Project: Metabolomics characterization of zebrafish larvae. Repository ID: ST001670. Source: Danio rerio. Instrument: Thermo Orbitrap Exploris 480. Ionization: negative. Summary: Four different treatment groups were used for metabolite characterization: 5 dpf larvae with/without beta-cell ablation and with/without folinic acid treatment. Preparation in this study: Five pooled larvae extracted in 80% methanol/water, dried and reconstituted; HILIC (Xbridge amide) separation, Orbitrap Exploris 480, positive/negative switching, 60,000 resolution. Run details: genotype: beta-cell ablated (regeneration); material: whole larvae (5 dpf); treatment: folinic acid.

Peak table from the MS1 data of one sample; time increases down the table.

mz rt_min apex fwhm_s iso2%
101.024 8.33 1.3e5 5 -
78.959 8.34 1.6e5 5 -
116.929 8.34 1.4e5 17 -
689.295 8.34 9.3e4 4 -
260.136 8.34 8.8e4 5 -
232.130 8.34 6.3e4 6 -
75.009 8.37 1.2e5 12 -
119.035 8.40 2.4e5 7 -
98.025 8.41 7.9e4 4 -
112.986 8.42 1.5e5 3 -
78.959 8.42 1.3e5 8 -
101.024 8.42 1.2e5 13 -
120.032 8.43 2.2e5 15 -
93.009 8.43 1.6e5 7 -
87.009 8.43 8.8e4 39 -
202.090 8.43 6.7e4 19 -
202.090 8.43 6.3e4 39 -
127.001 8.45 3.1e5 58 -
172.958 8.48 3.2e5 48 -
178.973 8.48 1.4e5 54 -
166.984 8.48 8.6e4 50 -
196.994 8.48 7.6e4 25 -
274.152 8.50 1.0e5 4 -
85.004 8.53 5.8e5 15 -
124.002 8.53 2.7e5 7 -
75.009 8.53 1.7e5 5 -
98.025 8.53 1.6e5 18 -
75.009 8.59 1.5e5 2 -
78.959 8.59 1.1e5 26 -
88.004 8.59 1.0e5 18 -
89.024 8.62 1.2e5 13 -
246.146 8.62 1.0e5 7 -
75.009 8.63 1.5e5 7 -
680.290 8.63 1.1e5 7 -
679.788 8.63 6.0e4 7 -
120.032 8.64 1.8e5 4 -
101.024 8.65 9.2e4 4 -
764.326 8.67 1.4e5 6 -
763.824 8.67 7.3e4 6 -
202.066 8.68 5.9e4 25 -
120.032 8.70 1.8e5 10 -
93.009 8.72 1.5e5 21 -
124.002 8.73 2.5e5 9 -
85.004 8.74 4.4e5 7 -
112.986 8.74 1.9e5 27 -
75.009 8.74 1.7e5 7 -
103.015 8.74 1.2e5 21 -
101.024 8.74 1.2e5 22 -
124.002 8.79 2.0e5 4 -
223.020 8.80 5.8e4 45 -
92.011 8.85 7.2e4 4 -
124.002 8.86 2.0e5 4 -
120.032 8.86 1.6e5 4 -
116.929 8.88 1.2e5 27 -
232.979 8.88 6.4e4 49 -
99.006 8.89 5.9e4 51 -
85.004 8.91 3.9e5 13 -
236.953 8.94 8.6e4 8 -
272.883 8.94 6.8e4 11 -
195.906 8.94 6.6e4 16 -
96.970 8.99 6.1e5 6 -
124.002 8.99 2.2e5 5 -
216.135 9.01 9.5e4 4 -
134.047 9.03 9.5e4 4 -
75.009 9.04 2.1e5 4 -
92.012 9.04 6.3e4 8 -
187.002 9.05 9.3e4 10 -
194.947 9.06 1.7e5 6 -
294.903 9.06 6.7e4 3 -
252.039 9.06 6.5e4 16 -
143.970 9.08 4.3e5 3 -
75.009 9.08 3.9e5 3 -
93.009 9.08 1.6e5 3 -
95.025 9.08 1.3e5 9 -
80.002 9.08 8.1e4 7 -
92.025 9.08 7.5e4 5 -
72.993 9.08 6.1e4 5 -
202.091 9.08 6.0e4 27 -
156.980 9.12 1.3e5 5 -
339.924 9.13 2.0e5 9 -
424.889 9.13 1.6e5 10 -
226.937 9.13 1.2e5 15 -
423.886 9.13 8.8e4 11 -
241.948 9.13 8.5e4 13 -
814.800 9.13 8.2e4 7 -
325.908 9.13 8.0e4 7 -
241.956 9.13 7.8e4 14 -
718.820 9.13 6.6e4 12 -
341.932 9.13 5.5e4 11 -
440.903 9.14 1.2e5 9 -
256.973 9.14 5.3e4 5 -
159.992 9.15 2.8e5 12 -
242.950 9.15 1.7e5 12 -
257.970 9.15 7.0e4 6 -
125.960 9.16 3.9e5 12 -
121.030 9.16 2.8e5 12 -
122.960 9.16 2.2e5 5 -
103.015 9.16 1.9e5 25 -
129.955 9.16 1.7e5 5 -
88.004 9.16 1.5e5 5 -
